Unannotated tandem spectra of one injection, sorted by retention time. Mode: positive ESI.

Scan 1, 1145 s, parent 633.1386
631.436 (999), 225.043 (142), 356.060 (139), 283.051 (137), 562.252 (134), 375.094 (129), 371.096 (127), 598.858 (127), 180.099 (124), 527.481 (124), 226.066 (122), 629.103 (122), 446.112 (119), 590.998 (117), 416.211 (114), 285.007 (112), 303.878 (112), 227.033 (109), 461.926 (109), 540.585 (107), 301.064 (102), 498.119 (102)

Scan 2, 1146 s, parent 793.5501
793.559 (999), 318.891 (64), 791.712 (63), 621.433 (59), 268.124 (57), 302.211 (55), 704.613 (55), 107.967 (54), 136.111 (54), 391.297 (54), 201.041 (51), 791.584 (51), 409.316 (49), 419.005 (49), 789.492 (49), 755.551 (47), 240.973 (46), 487.396 (46), 171.100 (43), 211.993 (43), 305.149 (43), 191.178 (42)

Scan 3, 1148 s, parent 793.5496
97.101 (999), 699.445 (984), 371.161 (873), 382.302 (873), 456.305 (873), 731.913 (873), 243.166 (825), 331.232 (809), 556.114 (793), 577.484 (793), 237.105 (777), 373.311 (777), 763.836 (777), 461.242 (761), 339.290 (746), 712.518 (746), 211.996 (729), 705.713 (729), 538.287 (714), 550.790 (714), 707.337 (714), 321.942 (698)

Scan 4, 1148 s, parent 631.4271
631.436 (999), 293.207 (132), 629.513 (128), 355.065 (122), 345.141 (114), 305.354 (104), 627.945 (98), 337.141 (94), 356.913 (94), 431.086 (92), 595.580 (90), 384.165 (88), 550.076 (87), 567.398 (87), 587.519 (87), 616.576 (87), 175.009 (85), 550.000 (79), 628.998 (79), 151.141 (77), 173.074 (77), 487.392 (77)

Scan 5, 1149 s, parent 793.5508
791.510 (999), 790.471 (986), 489.314 (865), 166.117 (852), 791.719 (852), 360.241 (812), 791.556 (812), 403.043 (799), 685.425 (772), 516.359 (759), 214.157 (732), 526.348 (732), 389.261 (679), 129.995 (666), 538.273 (666), 173.160 (652), 236.985 (652), 303.195 (652), 364.249 (652), 573.841 (652), 512.873 (626), 447.273 (613)

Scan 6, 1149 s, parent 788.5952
785.175 (999), 292.941 (964), 243.172 (947), 786.672 (947), 184.077 (930), 137.097 (913), 716.887 (913), 785.685 (913), 786.154 (913), 744.796 (896), 444.315 (879), 456.340 (844), 596.139 (810), 475.873 (792), 568.167 (792), 98.928 (775), 592.349 (775), 609.047 (775), 786.750 (775), 357.191 (758), 416.280 (758), 559.452 (758)

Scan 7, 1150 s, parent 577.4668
575.417 (999), 575.471 (975), 574.377 (844), 575.314 (654), 215.143 (642), 556.470 (642), 574.326 (630), 217.115 (618), 344.250 (618), 497.080 (583), 195.164 (571), 190.073 (559), 273.183 (547), 318.895 (535), 415.285 (535), 513.292 (511), 574.467 (511), 149.128 (488), 444.306 (488), 534.304 (488), 184.887 (475), 303.118 (475)

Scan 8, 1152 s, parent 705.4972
117.090 (999), 518.047 (733), 243.924 (721), 496.361 (708), 244.169 (683), 455.315 (683), 702.464 (683), 193.212 (670), 227.087 (670), 656.467 (658), 701.605 (658), 349.205 (632), 422.254 (619), 685.930 (607), 374.296 (594), 344.930 (582), 449.283 (582), 481.176 (582), 277.185 (569), 396.742 (569), 632.057 (569), 398.238 (556)

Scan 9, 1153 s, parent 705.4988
701.561 (999), 478.356 (953), 626.012 (953), 703.511 (953), 703.602 (953), 648.998 (845), 589.094 (830), 553.383 (784), 702.613 (784), 272.924 (768), 312.189 (753), 527.303 (753), 459.884 (738), 589.877 (691), 602.571 (691), 665.197 (691), 223.068 (676), 267.119 (676), 449.233 (676), 642.519 (676), 702.466 (676), 382.073 (661)

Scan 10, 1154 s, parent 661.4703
577.485 (999), 658.594 (680), 163.107 (628), 428.874 (628), 81.006 (587), 215.149 (587), 439.195 (536), 496.131 (515), 313.287 (505), 509.045 (494), 658.536 (484), 217.045 (474), 218.108 (474), 243.946 (474), 337.123 (474), 583.378 (474), 560.748 (463), 659.071 (463), 495.981 (453), 244.160 (443), 141.104 (432), 552.329 (432)

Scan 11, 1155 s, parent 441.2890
439.268 (999), 438.241 (950), 171.150 (682), 439.234 (670), 401.273 (658), 243.250 (646), 398.103 (634), 315.153 (597), 383.880 (585), 304.225 (560), 435.486 (560), 187.127 (524), 438.330 (524), 254.240 (512), 173.077 (487), 421.359 (487), 439.371 (487), 438.429 (475), 272.930 (463), 296.934 (463), 371.167 (463), 383.233 (451)

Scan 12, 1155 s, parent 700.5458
700.550 (999), 215.143 (519), 697.431 (519), 382.190 (424), 310.149 (416), 98.041 (408), 133.100 (408), 530.878 (400), 565.338 (400), 600.504 (400), 573.970 (392), 309.161 (384), 405.280 (384), 687.636 (384), 321.981 (376), 417.223 (376), 697.158 (376), 617.926 (368), 422.820 (360), 698.546 (360), 402.256 (352), 243.219 (344)

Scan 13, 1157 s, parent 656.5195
639.485 (999), 507.411 (609), 640.507 (609), 233.177 (500), 309.133 (500), 173.086 (480), 191.024 (470), 217.102 (450), 267.132 (450), 638.614 (450), 153.077 (440), 416.244 (430), 587.404 (430), 266.069 (420), 357.154 (400), 282.302 (390), 545.492 (390), 597.228 (390), 446.187 (380), 233.141 (370), 186.126 (360), 222.112 (360)

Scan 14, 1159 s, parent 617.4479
615.498 (999), 217.101 (930), 615.536 (805), 509.112 (749), 591.739 (749), 609.991 (749), 173.082 (722), 306.190 (722), 146.118 (708), 166.120 (694), 107.965 (680), 543.361 (624), 559.946 (624), 446.247 (611), 233.180 (597), 367.325 (597), 505.888 (597), 614.995 (597), 576.366 (583), 329.113 (555), 588.408 (555), 132.987 (541)

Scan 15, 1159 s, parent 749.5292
709.380 (999), 710.378 (595), 711.380 (511), 712.381 (284), 745.638 (134), 663.052 (129), 179.122 (118), 653.315 (118), 597.422 (114), 109.103 (111), 319.116 (111), 490.283 (111), 677.159 (111), 150.139 (109), 302.205 (109), 154.155 (107), 195.103 (107), 182.933 (104), 583.474 (104), 695.343 (104), 243.129 (102), 447.135 (100)

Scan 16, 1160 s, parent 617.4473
615.566 (999), 217.104 (843), 296.180 (843), 359.388 (827), 585.524 (827), 173.077 (812), 386.180 (796), 180.995 (781), 614.516 (765), 615.304 (734), 117.069 (718), 175.167 (702), 419.303 (702), 514.655 (687), 217.955 (655), 612.111 (655), 341.280 (640), 455.307 (640), 458.890 (640), 357.064 (624), 436.292 (608), 566.105 (608)

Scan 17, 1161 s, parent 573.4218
173.079 (999), 498.261 (482), 157.075 (457), 250.896 (457), 263.119 (448), 233.171 (422), 151.143 (396), 227.190 (387), 375.761 (387), 475.439 (387), 353.997 (379), 254.243 (362), 359.207 (362), 549.124 (353), 321.909 (345), 217.119 (336), 409.176 (336), 565.371 (336), 571.425 (336), 205.788 (327), 455.320 (327), 508.205 (327)

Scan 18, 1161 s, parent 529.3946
118.088 (999), 151.150 (999), 184.979 (911), 429.286 (894), 458.396 (894), 499.947 (894), 526.284 (876), 315.097 (858), 527.397 (858), 176.120 (841), 375.214 (841), 305.149 (824), 321.103 (789), 249.221 (771), 195.070 (718), 369.969 (718), 471.299 (718), 526.727 (718), 527.481 (718), 313.195 (701), 321.224 (701), 419.185 (701)

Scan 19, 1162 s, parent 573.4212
516.481 (999), 189.103 (980), 570.717 (943), 373.161 (925), 173.088 (906), 458.357 (906), 481.124 (906), 510.536 (906), 223.901 (888), 165.047 (869), 331.200 (869), 533.311 (851), 411.038 (832), 487.040 (832), 487.356 (832), 441.378 (814), 570.355 (814), 296.012 (795), 356.120 (777), 505.673 (777), 201.005 (758), 163.061 (740)

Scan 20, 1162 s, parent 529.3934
153.149 (999), 173.076 (960), 216.028 (940), 305.153 (940), 527.353 (882), 413.879 (862), 527.426 (862), 271.171 (803), 526.384 (803), 161.130 (784), 473.276 (784), 146.120 (744), 217.109 (744), 393.340 (725), 434.398 (725), 444.008 (725), 267.164 (685), 509.781 (685)

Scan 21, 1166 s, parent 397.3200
397.325 (999), 395.214 (102), 321.770 (88), 153.099 (78), 188.081 (76), 265.118 (76), 62.976 (68), 173.124 (67), 361.878 (67), 393.226 (67), 132.829 (65), 265.179 (65), 354.990 (65), 381.306 (62), 141.128 (61), 137.979 (59), 212.053 (59), 228.090 (59), 325.138 (59), 111.902 (58), 176.209 (58), 256.080 (58)

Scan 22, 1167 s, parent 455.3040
452.791 (999), 166.092 (852), 207.889 (838), 371.165 (823), 389.033 (749), 161.990 (735), 273.855 (720), 264.814 (705), 400.346 (705), 353.226 (676), 256.265 (647), 291.043 (647), 354.304 (647), 452.498 (647), 221.857 (632), 316.316 (632), 111.121 (617), 131.164 (617), 435.078 (588), 143.135 (558), 372.954 (558), 195.173 (544)

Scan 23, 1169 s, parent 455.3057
453.495 (999), 223.883 (799), 453.292 (786), 438.417 (733), 399.757 (706), 184.138 (693), 393.387 (693), 430.705 (693), 212.233 (680), 338.945 (680), 351.182 (653), 412.991 (653), 440.300 (626), 413.253 (613), 414.272 (599), 452.477 (599), 141.111 (586), 324.668 (586), 358.049 (586), 415.310 (586), 357.342 (573), 435.103 (560)

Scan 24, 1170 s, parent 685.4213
683.513 (999), 429.090 (976), 165.085 (792), 208.030 (769), 322.717 (769), 239.088 (758), 683.576 (723), 297.098 (700), 526.845 (700), 255.135 (654), 371.153 (631), 209.024 (608), 243.206 (608), 225.198 (597), 679.574 (597), 301.212 (586), 360.354 (586), 484.377 (586), 408.696 (574), 431.077 (574), 214.148 (562), 214.971 (562)

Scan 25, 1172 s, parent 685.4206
683.645 (999), 683.598 (794), 430.094 (738), 429.085 (710), 281.059 (701), 356.067 (616), 359.027 (598), 109.109 (560), 149.060 (551), 251.138 (551), 353.181 (532), 290.945 (495), 239.078 (485), 371.287 (485), 301.119 (476), 135.100 (457), 348.989 (457), 682.462 (457), 165.103 (448), 299.057 (439), 267.112 (429), 563.607 (429)

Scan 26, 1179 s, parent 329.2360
273.255 (999), 327.176 (844), 298.152 (826), 326.374 (809), 121.058 (723), 284.201 (723), 309.234 (723), 283.178 (689), 289.147 (689), 156.178 (620), 296.968 (603), 286.296 (517)

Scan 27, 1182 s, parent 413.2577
301.140 (999), 411.322 (657), 329.251 (550), 242.844 (347), 370.004 (347), 332.709 (299), 117.906 (294), 410.195 (288), 302.174 (283), 140.115 (267), 371.157 (262), 407.330 (251), 411.183 (251), 346.325 (246), 377.740 (246), 411.418 (246), 277.073 (240), 295.731 (240), 319.379 (235), 374.339 (235), 380.751 (235), 330.240 (219)

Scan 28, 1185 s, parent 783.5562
393.292 (999), 394.300 (575), 413.263 (472), 414.266 (243), 301.142 (172), 184.068 (163), 781.529 (128), 129.988 (119), 414.317 (119), 562.148 (112), 415.367 (108), 780.493 (104), 316.026 (99), 779.519 (99), 124.091 (97), 385.215 (97), 469.326 (95), 197.980 (91), 163.030 (90), 373.827 (90), 410.279 (90), 122.097 (88)

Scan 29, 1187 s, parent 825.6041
393.294 (999), 455.311 (330), 394.300 (213), 823.544 (121), 217.102 (105), 456.311 (98), 265.958 (92), 396.310 (75), 139.076 (68), 385.148 (68), 394.256 (68), 395.308 (68), 605.397 (68), 297.709 (67), 430.924 (67), 286.861 (64), 454.330 (64), 455.774 (64), 158.967 (61), 161.109 (61), 253.082 (60), 321.224 (60)

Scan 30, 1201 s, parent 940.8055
226.951 (999), 430.916 (390), 362.920 (340), 906.826 (246), 498.910 (229), 634.878 (211), 770.841 (190), 158.962 (177), 702.853 (166), 328.164 (141), 465.217 (121), 485.385 (116), 805.156 (110), 294.930 (105), 333.209 (105), 159.968 (103), 566.892 (103), 567.002 (103), 575.095 (99), 805.350 (99), 383.096 (96), 873.757 (96)

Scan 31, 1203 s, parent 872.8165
226.950 (999), 430.914 (376), 362.923 (364), 702.857 (257), 498.900 (225), 566.881 (217), 158.962 (207), 634.866 (168), 770.849 (168), 431.917 (141), 804.844 (99), 441.297 (84), 829.981 (80), 432.906 (76), 838.844 (70), 301.136 (68), 169.091 (64), 363.927 (62), 346.047 (61), 654.347 (61), 638.885 (60), 839.319 (60)

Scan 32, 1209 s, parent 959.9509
643.209 (999), 868.382 (854), 716.242 (817), 850.655 (799), 639.706 (763), 881.204 (745), 753.550 (727), 138.064 (708), 599.233 (708), 242.933 (690), 956.250 (672), 226.964 (636), 957.586 (636)

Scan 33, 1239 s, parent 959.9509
712.655 (999), 803.610 (799), 416.450 (745), 877.502 (745), 878.221 (745), 884.870 (709), 710.266 (690), 831.541 (690), 844.928 (690), 813.078 (672), 848.583 (672), 875.063 (672), 782.168 (654), 826.504 (636), 846.601 (636)

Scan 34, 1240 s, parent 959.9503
959.964 (999), 871.745 (87), 831.616 (83), 875.557 (64), 849.748 (60), 452.495 (59), 575.701 (55), 804.604 (54), 916.534 (49), 663.333 (46), 783.566 (44), 921.995 (44), 788.672 (43), 813.413 (43), 897.812 (43), 957.971 (41)

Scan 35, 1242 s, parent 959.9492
758.930 (999), 887.234 (999), 829.996 (981), 691.241 (963), 716.630 (945), 709.588 (928), 859.740 (928), 883.544 (892), 749.376 (838), 940.973 (785), 818.553 (731), 307.103 (678), 874.062 (660), 883.645 (624), 921.996 (624)

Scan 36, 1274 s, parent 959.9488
800.883 (999), 828.051 (939), 957.981 (900), 764.397 (859), 949.633 (840), 671.025 (820), 745.660 (740), 781.145 (719)

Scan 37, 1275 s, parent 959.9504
854.641 (999), 929.766 (716), 956.650 (666), 843.783 (583), 957.964 (400)

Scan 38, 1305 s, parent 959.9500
487.656 (999), 693.578 (981), 818.645 (853), 910.772 (853), 956.651 (763), 957.563 (763), 958.012 (745), 761.654 (690), 936.773 (690), 957.415 (690), 808.200 (672), 873.052 (654), 872.011 (545)

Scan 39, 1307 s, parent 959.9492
639.641 (999), 844.721 (891), 739.585 (847), 863.123 (825), 839.892 (782), 957.959 (717)

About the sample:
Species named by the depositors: Microbial and fungal isolates from lichen
MS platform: maXis
Study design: Microbial isolates (bacteria, fungi, cyanobacteria) were cultured from a Peltigera hymenina lichen on different agar media and extracted for LC-MS/MS. The data were co-networked with lichen scrape spectra to assign molecules to producer microbes.
Material: agar culture extract
Study: Lichen isolates
